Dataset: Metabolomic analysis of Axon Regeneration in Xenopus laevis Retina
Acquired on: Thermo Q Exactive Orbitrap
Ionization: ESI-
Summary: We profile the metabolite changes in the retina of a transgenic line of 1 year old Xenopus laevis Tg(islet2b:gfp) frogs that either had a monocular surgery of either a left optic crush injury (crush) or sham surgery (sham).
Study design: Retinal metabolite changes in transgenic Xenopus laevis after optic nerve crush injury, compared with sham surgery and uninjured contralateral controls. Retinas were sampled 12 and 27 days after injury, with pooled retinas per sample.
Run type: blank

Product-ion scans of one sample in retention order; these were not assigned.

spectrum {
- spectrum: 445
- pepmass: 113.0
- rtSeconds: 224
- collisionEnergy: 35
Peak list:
69.0 [100]
113.0 [7]
}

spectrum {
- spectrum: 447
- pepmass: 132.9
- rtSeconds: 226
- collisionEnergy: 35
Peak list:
132.9 [100]
}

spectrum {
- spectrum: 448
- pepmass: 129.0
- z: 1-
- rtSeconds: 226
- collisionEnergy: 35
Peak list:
83.0 [100]
84.9 [26]
62.0 [19]
129.1 [10]
87.7 [10]
85.0 [8]
87.7 [8]
91.9 [7]
62.0 [7]
87.7 [6]
81.0 [5]
81.1 [5]
97.9 [5]
123.5 [5]
87.8 [5]
124.1 [4]
50.8 [4]
55.0 [4]
}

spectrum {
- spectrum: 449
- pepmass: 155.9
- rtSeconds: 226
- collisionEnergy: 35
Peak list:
58.0 [100]
155.9 [85]
83.0 [9]
156.1 [4]
}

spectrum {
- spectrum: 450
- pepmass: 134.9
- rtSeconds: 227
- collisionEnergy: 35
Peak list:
134.9 [100]
62.0 [2]
89.0 [1]
}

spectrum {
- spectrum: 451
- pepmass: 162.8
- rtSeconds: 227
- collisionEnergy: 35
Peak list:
162.8 [100]
119.0 [13]
162.9 [2]
163.0 [1]
}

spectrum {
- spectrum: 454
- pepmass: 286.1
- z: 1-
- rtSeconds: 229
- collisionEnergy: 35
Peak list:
113.0 [100]
69.0 [70]
}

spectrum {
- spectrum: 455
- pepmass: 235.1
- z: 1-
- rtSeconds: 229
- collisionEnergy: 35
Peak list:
62.0 [100]
}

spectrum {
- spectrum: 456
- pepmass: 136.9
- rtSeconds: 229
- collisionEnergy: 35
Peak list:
136.9 [100]
91.0 [3]
93.0 [2]
137.0 [1]
}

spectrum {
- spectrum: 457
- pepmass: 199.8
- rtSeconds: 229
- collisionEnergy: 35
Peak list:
199.8 [100]
162.8 [84]
164.8 [71]
200.1 [54]
156.1 [9]
}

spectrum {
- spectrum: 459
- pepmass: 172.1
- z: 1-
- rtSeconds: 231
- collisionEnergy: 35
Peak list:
172.1 [100]
156.1 [51]
157.1 [5]
145.0 [3]
}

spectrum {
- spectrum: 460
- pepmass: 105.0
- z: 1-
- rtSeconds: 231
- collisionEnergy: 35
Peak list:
59.0 [100]
}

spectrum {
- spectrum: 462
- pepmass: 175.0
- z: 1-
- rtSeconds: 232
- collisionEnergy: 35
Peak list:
147.0 [100]
119.0 [34]
147.0 [16]
129.1 [10]
175.0 [8]
62.0 [8]
119.0 [6]
}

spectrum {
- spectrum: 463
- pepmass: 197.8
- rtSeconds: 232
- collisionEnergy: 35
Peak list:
162.8 [100]
197.8 [58]
160.8 [38]
}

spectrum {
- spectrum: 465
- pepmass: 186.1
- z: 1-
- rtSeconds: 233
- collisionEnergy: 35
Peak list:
186.1 [100]
113.0 [47]
156.1 [30]
69.0 [25]
62.0 [23]
125.1 [9]
58.0 [8]
159.0 [6]
139.9 [5]
102.9 [5]
140.9 [5]
157.1 [4]
87.7 [3]
142.9 [3]
91.9 [2]
185.8 [2]
}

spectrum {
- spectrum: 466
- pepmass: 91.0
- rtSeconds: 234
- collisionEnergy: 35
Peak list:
87.7 [100]
71.7 [61]
69.6 [57]
57.4 [54]
54.6 [49]
51.9 [48]
62.1 [48]
55.0 [48]
54.4 [48]
62.0 [47]
62.1 [46]
}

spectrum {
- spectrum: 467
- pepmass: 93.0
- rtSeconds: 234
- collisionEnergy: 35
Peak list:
87.7 [100]
93.0 [84]
87.7 [82]
87.7 [57]
84.9 [50]
81.1 [50]
60.3 [49]
72.7 [44]
90.0 [40]
51.8 [38]
}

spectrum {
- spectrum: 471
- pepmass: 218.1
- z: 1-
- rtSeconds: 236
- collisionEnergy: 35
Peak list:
172.1 [100]
156.1 [29]
173.1 [6]
}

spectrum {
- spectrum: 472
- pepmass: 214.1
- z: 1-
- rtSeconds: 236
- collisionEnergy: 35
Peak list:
214.1 [100]
156.1 [48]
172.1 [6]
122.9 [6]
87.7 [4]
186.9 [4]
62.0 [4]
157.1 [4]
116.9 [3]
87.7 [3]
91.9 [2]
197.7 [2]
110.0 [2]
160.9 [2]
141.3 [2]
110.7 [2]
158.8 [2]
103.2 [2]
84.9 [2]
165.2 [2]
131.1 [2]
127.9 [2]
}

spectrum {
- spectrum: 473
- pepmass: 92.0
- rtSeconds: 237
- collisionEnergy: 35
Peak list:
87.7 [100]
59.0 [42]
69.5 [32]
75.9 [32]
61.6 [29]
67.9 [29]
68.3 [28]
68.4 [28]
72.3 [27]
66.8 [27]
55.0 [27]
50.5 [24]
}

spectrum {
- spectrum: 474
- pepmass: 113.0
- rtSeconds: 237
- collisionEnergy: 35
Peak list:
69.0 [100]
113.0 [7]
}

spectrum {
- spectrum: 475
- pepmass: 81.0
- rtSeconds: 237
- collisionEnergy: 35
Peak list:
80.9 [100]
70.6 [24]
51.9 [21]
51.7 [20]
}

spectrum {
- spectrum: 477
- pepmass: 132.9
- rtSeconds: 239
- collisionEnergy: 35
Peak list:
132.9 [100]
}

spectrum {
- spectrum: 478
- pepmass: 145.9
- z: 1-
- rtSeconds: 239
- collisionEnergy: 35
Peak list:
102.9 [100]
58.0 [56]
102.0 [43]
87.9 [19]
102.9 [12]
102.9 [12]
103.9 [12]
123.9 [10]
145.9 [7]
119.9 [6]
101.0 [6]
102.0 [5]
118.9 [5]
117.9 [4]
62.0 [4]
102.1 [4]
98.0 [4]
}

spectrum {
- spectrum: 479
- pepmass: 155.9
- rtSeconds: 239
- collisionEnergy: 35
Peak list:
155.9 [100]
58.0 [86]
83.0 [11]
156.1 [6]
}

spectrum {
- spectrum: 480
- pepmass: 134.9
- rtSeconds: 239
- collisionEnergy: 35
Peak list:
134.9 [100]
62.0 [1]
89.0 [1]
}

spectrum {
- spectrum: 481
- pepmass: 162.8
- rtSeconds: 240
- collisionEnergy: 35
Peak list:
162.8 [100]
119.0 [10]
162.9 [1]
163.0 [1]
}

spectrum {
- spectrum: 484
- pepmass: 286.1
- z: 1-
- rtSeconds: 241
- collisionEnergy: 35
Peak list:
113.0 [100]
69.0 [57]
}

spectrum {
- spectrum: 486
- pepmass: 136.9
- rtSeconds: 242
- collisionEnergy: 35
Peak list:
136.9 [100]
91.0 [3]
93.0 [2]
137.0 [1]
}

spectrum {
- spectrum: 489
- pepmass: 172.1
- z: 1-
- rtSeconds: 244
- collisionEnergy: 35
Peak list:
172.1 [100]
156.1 [56]
157.1 [5]
145.0 [4]
}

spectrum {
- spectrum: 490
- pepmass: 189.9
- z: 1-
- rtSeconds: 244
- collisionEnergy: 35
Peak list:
102.0 [100]
102.9 [89]
145.9 [67]
102.9 [25]
143.9 [23]
146.9 [17]
103.9 [15]
87.9 [10]
117.9 [9]
161.9 [8]
118.9 [7]
62.0 [6]
}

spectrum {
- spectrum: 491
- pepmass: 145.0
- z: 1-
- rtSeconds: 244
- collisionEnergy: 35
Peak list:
102.9 [100]
101.1 [49]
83.0 [41]
102.0 [40]
100.9 [36]
145.0 [19]
81.0 [7]
117.0 [7]
81.0 [6]
118.9 [5]
127.0 [5]
102.1 [5]
}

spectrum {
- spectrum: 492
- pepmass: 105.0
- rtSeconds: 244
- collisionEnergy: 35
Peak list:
59.0 [100]
}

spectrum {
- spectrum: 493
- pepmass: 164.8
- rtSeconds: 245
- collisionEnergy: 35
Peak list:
164.8 [100]
63.0 [5]
91.0 [4]
121.9 [3]
136.9 [2]
164.9 [2]
164.9 [1]
58.0 [1]
67.0 [1]
121.0 [1]
165.0 [1]
66.0 [1]
}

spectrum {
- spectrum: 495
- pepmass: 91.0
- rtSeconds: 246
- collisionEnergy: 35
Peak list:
87.7 [100]
87.7 [94]
87.7 [89]
62.0 [73]
79.8 [73]
55.0 [72]
55.0 [71]
76.6 [68]
53.5 [62]
70.6 [62]
}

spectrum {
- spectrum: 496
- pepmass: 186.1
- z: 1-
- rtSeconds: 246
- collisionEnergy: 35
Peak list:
186.1 [100]
156.1 [37]
62.0 [37]
113.0 [30]
69.0 [20]
58.0 [11]
125.1 [7]
139.9 [7]
140.9 [7]
159.0 [7]
142.9 [7]
102.9 [4]
157.9 [4]
157.1 [4]
59.0 [4]
87.7 [3]
185.8 [2]
91.9 [2]
81.0 [2]
}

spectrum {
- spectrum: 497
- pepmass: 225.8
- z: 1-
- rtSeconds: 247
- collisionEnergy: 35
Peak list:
125.9 [100]
225.8 [41]
123.9 [32]
127.9 [30]
}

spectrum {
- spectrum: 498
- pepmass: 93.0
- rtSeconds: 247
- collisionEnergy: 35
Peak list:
66.0 [100]
87.7 [92]
87.7 [90]
93.0 [86]
81.1 [54]
82.9 [48]
52.0 [44]
87.7 [42]
64.5 [40]
}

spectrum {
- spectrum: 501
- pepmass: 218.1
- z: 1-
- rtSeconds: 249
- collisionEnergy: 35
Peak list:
172.1 [100]
156.1 [19]
173.1 [7]
}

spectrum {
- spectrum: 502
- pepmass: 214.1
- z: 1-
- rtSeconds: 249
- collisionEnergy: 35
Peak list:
214.1 [100]
156.1 [39]
114.9 [5]
122.9 [5]
116.9 [5]
186.9 [4]
62.0 [3]
91.9 [3]
157.1 [2]
172.1 [2]
131.4 [2]
125.5 [2]
131.0 [2]
195.9 [2]
93.7 [2]
}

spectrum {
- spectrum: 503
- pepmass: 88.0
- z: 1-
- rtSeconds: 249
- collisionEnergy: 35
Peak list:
87.7 [100]
87.7 [40]
88.0 [32]
74.9 [29]
61.0 [27]
62.1 [26]
55.0 [26]
72.9 [26]
54.9 [25]
80.1 [25]
52.6 [25]
71.9 [24]
51.0 [23]
}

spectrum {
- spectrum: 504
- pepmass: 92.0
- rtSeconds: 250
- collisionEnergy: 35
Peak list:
87.7 [100]
55.0 [32]
70.6 [32]
84.1 [31]
56.3 [30]
62.0 [30]
62.1 [30]
87.7 [28]
70.7 [27]
80.8 [26]
70.5 [26]
61.8 [25]
66.9 [24]
54.2 [24]
60.1 [23]
51.6 [22]
}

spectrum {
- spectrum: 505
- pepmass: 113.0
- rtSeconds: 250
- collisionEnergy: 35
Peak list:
69.0 [100]
113.0 [6]
}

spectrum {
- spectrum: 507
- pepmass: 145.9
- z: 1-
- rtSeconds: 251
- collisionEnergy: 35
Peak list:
102.9 [100]
58.0 [68]
102.0 [45]
87.9 [29]
102.9 [20]
103.9 [14]
102.9 [12]
123.9 [12]
119.0 [9]
145.9 [8]
119.9 [7]
117.9 [5]
118.9 [5]
101.0 [5]
87.7 [4]
102.0 [4]
90.9 [4]
}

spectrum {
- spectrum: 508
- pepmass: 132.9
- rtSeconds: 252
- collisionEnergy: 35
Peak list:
132.9 [100]
}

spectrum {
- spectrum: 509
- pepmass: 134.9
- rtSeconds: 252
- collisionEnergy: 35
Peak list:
134.9 [100]
89.0 [1]
}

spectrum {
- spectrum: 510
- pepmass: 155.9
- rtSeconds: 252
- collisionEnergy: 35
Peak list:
155.9 [100]
58.0 [76]
156.1 [5]
83.0 [5]
}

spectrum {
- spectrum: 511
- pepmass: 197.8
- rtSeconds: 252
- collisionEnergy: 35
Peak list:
162.8 [100]
197.8 [59]
160.8 [38]
}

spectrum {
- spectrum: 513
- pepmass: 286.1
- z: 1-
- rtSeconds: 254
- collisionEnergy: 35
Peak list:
113.0 [100]
69.0 [73]
}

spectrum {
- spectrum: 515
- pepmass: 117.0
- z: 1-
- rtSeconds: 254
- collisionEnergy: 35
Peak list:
73.0 [100]
59.0 [22]
117.0 [20]
116.9 [15]
99.0 [12]
117.1 [9]
87.7 [5]
75.0 [4]
}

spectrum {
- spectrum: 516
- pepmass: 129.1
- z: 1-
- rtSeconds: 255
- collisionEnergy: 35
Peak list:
83.0 [100]
84.9 [36]
84.0 [18]
129.1 [9]
88.0 [7]
85.0 [5]
62.0 [5]
}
